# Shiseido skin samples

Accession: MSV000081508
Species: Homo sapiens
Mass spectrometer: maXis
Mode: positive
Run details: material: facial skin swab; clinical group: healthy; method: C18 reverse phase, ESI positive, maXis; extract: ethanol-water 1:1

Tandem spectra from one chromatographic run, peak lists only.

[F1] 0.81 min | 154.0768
<mz>154.0765</mz><i>100</i> / <mz>151.0243</mz><i>58</i> / <mz>134.0605</mz><i>38</i> / <mz>133.0129</mz><i>29</i> / <mz>125.0014</mz><i>24</i> / <mz>118.9394</mz><i>36</i> / <mz>114.0426</mz><i>46</i> / <mz>105.0431</mz><i>22</i> / <mz>96.0337</mz><i>63</i>

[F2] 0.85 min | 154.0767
<mz>154.0750</mz><i>100</i> / <mz>151.0308</mz><i>23</i> / <mz>136.9576</mz><i>15</i> / <mz>136.1032</mz><i>10</i> / <mz>135.0994</mz><i>10</i> / <mz>134.0681</mz><i>18</i> / <mz>134.0188</mz><i>12</i> / <mz>125.0535</mz><i>24</i> / <mz>118.9394</mz><i>24</i> / <mz>116.9992</mz><i>10</i> / <mz>114.0422</mz><i>10</i> / <mz>105.0365</mz><i>28</i> / <mz>101.9502</mz><i>15</i> / <mz>87.0271</mz><i>14</i>

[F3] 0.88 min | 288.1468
<mz>288.1450</mz><i>100</i> / <mz>272.1598</mz><i>9</i> / <mz>269.1578</mz><i>10</i> / <mz>245.7651</mz><i>8</i> / <mz>243.1426</mz><i>10</i> / <mz>242.1486</mz><i>13</i> / <mz>241.0448</mz><i>21</i> / <mz>228.1237</mz><i>46</i> / <mz>193.0007</mz><i>9</i> / <mz>157.0830</mz><i>30</i> / <mz>155.0748</mz><i>17</i> / <mz>154.0770</mz><i>31</i> / <mz>123.0809</mz><i>15</i> / <mz>102.0462</mz><i>11</i>

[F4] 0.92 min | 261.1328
<mz>245.0669</mz><i>20</i> / <mz>243.1320</mz><i>43</i> / <mz>242.8343</mz><i>11</i> / <mz>238.0615</mz><i>19</i> / <mz>237.0650</mz><i>100</i> / <mz>219.0532</mz><i>63</i> / <mz>204.0736</mz><i>17</i> / <mz>175.1188</mz><i>16</i> / <mz>166.0110</mz><i>37</i> / <mz>144.9971</mz><i>28</i>

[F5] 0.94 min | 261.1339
<mz>261.1301</mz><i>100</i> / <mz>259.1766</mz><i>3</i> / <mz>243.1305</mz><i>2</i> / <mz>238.0672</mz><i>4</i> / <mz>237.9202</mz><i>1</i> / <mz>237.0671</mz><i>14</i> / <mz>232.9614</mz><i>3</i> / <mz>220.1059</mz><i>3</i> / <mz>219.0527</mz><i>10</i> / <mz>209.0653</mz><i>5</i> / <mz>198.1302</mz><i>5</i> / <mz>192.0220</mz><i>6</i> / <mz>173.0486</mz><i>4</i> / <mz>108.0767</mz><i>6</i>

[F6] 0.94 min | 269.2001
<mz>252.9573</mz><i>6</i> / <mz>251.1156</mz><i>8</i> / <mz>241.0518</mz><i>7</i> / <mz>233.0759</mz><i>9</i> / <mz>214.9154</mz><i>9</i> / <mz>181.0034</mz><i>9</i> / <mz>163.0858</mz><i>11</i> / <mz>147.1070</mz><i>10</i> / <mz>136.1106</mz><i>12</i> / <mz>135.1016</mz><i>100</i> / <mz>117.0932</mz><i>19</i> / <mz>101.0621</mz><i>12</i>

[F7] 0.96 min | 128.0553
<mz>126.0542</mz><i>54</i> / <mz>111.0466</mz><i>36</i> / <mz>109.0243</mz><i>40</i> / <mz>105.0364</mz><i>100</i> / <mz>99.0031</mz><i>45</i> / <mz>96.0329</mz><i>46</i>

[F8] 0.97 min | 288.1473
<mz>269.1535</mz><i>28</i> / <mz>259.0421</mz><i>19</i> / <mz>244.1357</mz><i>17</i> / <mz>243.1313</mz><i>53</i> / <mz>242.1402</mz><i>26</i> / <mz>241.0347</mz><i>29</i> / <mz>228.1315</mz><i>19</i> / <mz>227.0050</mz><i>21</i> / <mz>184.0392</mz><i>16</i> / <mz>159.0785</mz><i>20</i> / <mz>157.0870</mz><i>48</i> / <mz>154.0746</mz><i>100</i> / <mz>128.0924</mz><i>25</i> / <mz>89.0622</mz><i>29</i>

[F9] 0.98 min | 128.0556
<mz>126.0536</mz><i>41</i> / <mz>123.0523</mz><i>79</i> / <mz>117.0493</mz><i>71</i> / <mz>114.0436</mz><i>98</i> / <mz>110.0091</mz><i>25</i> / <mz>105.0381</mz><i>100</i> / <mz>104.0196</mz><i>53</i> / <mz>98.9986</mz><i>47</i> / <mz>87.0281</mz><i>42</i>

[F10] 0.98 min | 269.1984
<mz>248.0339</mz><i>12</i> / <mz>245.0553</mz><i>21</i> / <mz>229.0768</mz><i>20</i> / <mz>223.1228</mz><i>19</i> / <mz>205.1259</mz><i>22</i> / <mz>151.0955</mz><i>24</i> / <mz>135.1010</mz><i>100</i> / <mz>117.1071</mz><i>20</i> / <mz>117.0874</mz><i>51</i>

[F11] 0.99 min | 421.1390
<mz>421.1427</mz><i>17</i> / <mz>364.8888</mz><i>13</i> / <mz>307.1423</mz><i>31</i> / <mz>306.0545</mz><i>22</i> / <mz>305.0511</mz><i>100</i> / <mz>303.0901</mz><i>16</i> / <mz>287.0423</mz><i>46</i> / <mz>259.0514</mz><i>17</i> / <mz>251.0828</mz><i>12</i> / <mz>241.0292</mz><i>16</i> / <mz>230.0843</mz><i>15</i> / <mz>211.0714</mz><i>27</i> / <mz>191.0570</mz><i>15</i> / <mz>183.1125</mz><i>18</i>

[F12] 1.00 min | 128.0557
<mz>126.0595</mz><i>20</i> / <mz>117.0484</mz><i>26</i> / <mz>116.0322</mz><i>20</i> / <mz>114.0465</mz><i>78</i> / <mz>111.0462</mz><i>9</i> / <mz>108.0243</mz><i>26</i> / <mz>105.0382</mz><i>100</i> / <mz>96.0312</mz><i>14</i>

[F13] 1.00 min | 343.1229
<mz>343.1280</mz><i>22</i> / <mz>325.1242</mz><i>9</i> / <mz>311.1660</mz><i>13</i> / <mz>308.1432</mz><i>14</i> / <mz>307.1435</mz><i>100</i> / <mz>301.1198</mz><i>10</i> / <mz>296.1486</mz><i>11</i> / <mz>252.1055</mz><i>15</i> / <mz>245.0465</mz><i>11</i> / <mz>227.0416</mz><i>40</i> / <mz>218.9625</mz><i>15</i> / <mz>209.0683</mz><i>44</i> / <mz>191.0631</mz><i>24</i> / <mz>173.0473</mz><i>8</i>

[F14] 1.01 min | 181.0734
<mz>181.0722</mz><i>100</i> / <mz>165.1130</mz><i>15</i> / <mz>163.0025</mz><i>11</i> / <mz>160.0457</mz><i>16</i> / <mz>157.9679</mz><i>10</i> / <mz>140.0715</mz><i>11</i>

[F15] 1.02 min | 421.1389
<mz>384.6664</mz><i>22</i> / <mz>307.1474</mz><i>18</i> / <mz>306.0539</mz><i>31</i> / <mz>305.0505</mz><i>100</i> / <mz>287.0392</mz><i>47</i> / <mz>287.0156</mz><i>20</i> / <mz>259.0467</mz><i>21</i> / <mz>244.0726</mz><i>16</i> / <mz>212.0760</mz><i>28</i> / <mz>211.0768</mz><i>19</i> / <mz>211.0572</mz><i>22</i> / <mz>209.0694</mz><i>15</i> / <mz>193.0533</mz><i>29</i> / <mz>169.0128</mz><i>20</i>

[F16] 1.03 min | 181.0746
<mz>181.0715</mz><i>100</i> / <mz>177.9810</mz><i>10</i> / <mz>159.9660</mz><i>10</i> / <mz>157.9735</mz><i>9</i> / <mz>153.0689</mz><i>16</i> / <mz>138.0807</mz><i>5</i> / <mz>133.0198</mz><i>9</i> / <mz>121.0695</mz><i>11</i>

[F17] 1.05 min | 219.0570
<mz>219.0552</mz><i>100</i> / <mz>217.0993</mz><i>14</i> / <mz>209.0712</mz><i>55</i> / <mz>207.0528</mz><i>27</i> / <mz>204.0887</mz><i>7</i> / <mz>197.0818</mz><i>11</i> / <mz>191.0601</mz><i>28</i> / <mz>189.0563</mz><i>14</i> / <mz>183.0622</mz><i>18</i> / <mz>181.0705</mz><i>35</i> / <mz>173.0524</mz><i>20</i> / <mz>171.0305</mz><i>13</i> / <mz>149.0183</mz><i>14</i> / <mz>115.0105</mz><i>32</i>

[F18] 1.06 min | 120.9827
<mz>120.9805</mz><i>35</i> / <mz>102.9693</mz><i>56</i> / <mz>84.9610</mz><i>100</i>

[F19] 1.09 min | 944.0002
<mz>943.9966</mz><i>100</i> / <mz>933.7930</mz><i>3</i> / <mz>926.6437</mz><i>4</i> / <mz>906.8387</mz><i>11</i> / <mz>903.6465</mz><i>6</i> / <mz>839.8528</mz><i>8</i> / <mz>737.8136</mz><i>10</i> / <mz>711.7795</mz><i>9</i> / <mz>419.9615</mz><i>9</i>

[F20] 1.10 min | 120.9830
<mz>120.9827</mz><i>67</i> / <mz>105.0704</mz><i>22</i> / <mz>102.9703</mz><i>99</i> / <mz>100.0151</mz><i>6</i> / <mz>88.0319</mz><i>7</i> / <mz>84.9606</mz><i>100</i>

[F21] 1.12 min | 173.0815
<mz>173.0785</mz><i>100</i> / <mz>154.0743</mz><i>15</i> / <mz>152.9555</mz><i>11</i> / <mz>146.8200</mz><i>5</i> / <mz>142.9877</mz><i>19</i> / <mz>132.1009</mz><i>16</i> / <mz>124.9733</mz><i>11</i> / <mz>106.9615</mz><i>3</i>

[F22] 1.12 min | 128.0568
<mz>117.8408</mz><i>28</i> / <mz>114.0467</mz><i>23</i> / <mz>105.0389</mz><i>100</i> / <mz>99.0074</mz><i>23</i> / <mz>96.0319</mz><i>7</i>

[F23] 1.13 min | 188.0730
<mz>188.0733</mz><i>100</i> / <mz>170.9673</mz><i>39</i> / <mz>170.0695</mz><i>35</i> / <mz>165.8044</mz><i>6</i> / <mz>152.9510</mz><i>23</i> / <mz>146.9780</mz><i>27</i> / <mz>146.0585</mz><i>72</i> / <mz>144.0790</mz><i>17</i> / <mz>143.9942</mz><i>12</i> / <mz>134.9457</mz><i>29</i> / <mz>125.9872</mz><i>10</i> / <mz>117.0625</mz><i>27</i> / <mz>115.0572</mz><i>24</i> / <mz>84.9617</mz><i>41</i>

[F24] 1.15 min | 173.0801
<mz>173.0811</mz><i>100</i> / <mz>154.0748</mz><i>16</i> / <mz>114.0463</mz><i>16</i>

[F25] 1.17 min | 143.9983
<mz>138.9887</mz><i>26</i> / <mz>133.9767</mz><i>50</i> / <mz>127.0788</mz><i>34</i> / <mz>125.9869</mz><i>100</i> / <mz>120.9768</mz><i>45</i> / <mz>120.0231</mz><i>40</i> / <mz>112.1039</mz><i>24</i> / <mz>106.9663</mz><i>46</i> / <mz>104.0562</mz><i>38</i> / <mz>99.0041</mz><i>52</i>

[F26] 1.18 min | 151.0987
<mz>139.0305</mz><i>20</i> / <mz>135.0987</mz><i>100</i> / <mz>133.0943</mz><i>24</i> / <mz>117.0971</mz><i>4</i> / <mz>104.0002</mz><i>22</i>

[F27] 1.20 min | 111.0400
<mz>108.0193</mz><i>43</i> / <mz>97.0280</mz><i>100</i> / <mz>90.9955</mz><i>15</i> / <mz>90.8950</mz><i>15</i> / <mz>88.0237</mz><i>52</i> / <mz>79.0109</mz><i>52</i>

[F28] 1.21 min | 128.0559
<mz>114.0432</mz><i>48</i> / <mz>99.0053</mz><i>85</i> / <mz>87.0300</mz><i>100</i>

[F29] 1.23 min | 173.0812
<mz>173.0776</mz><i>100</i> / <mz>156.9655</mz><i>17</i> / <mz>142.9847</mz><i>23</i> / <mz>124.9730</mz><i>17</i> / <mz>117.0129</mz><i>8</i> / <mz>115.9880</mz><i>12</i> / <mz>106.9666</mz><i>17</i> / <mz>84.9593</mz><i>20</i>

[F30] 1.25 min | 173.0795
<mz>173.0762</mz><i>100</i> / <mz>156.9849</mz><i>4</i> / <mz>156.9656</mz><i>7</i> / <mz>152.0418</mz><i>11</i> / <mz>150.0144</mz><i>10</i> / <mz>134.9818</mz><i>18</i> / <mz>133.9771</mz><i>19</i> / <mz>105.0367</mz><i>17</i> / <mz>102.9786</mz><i>13</i>
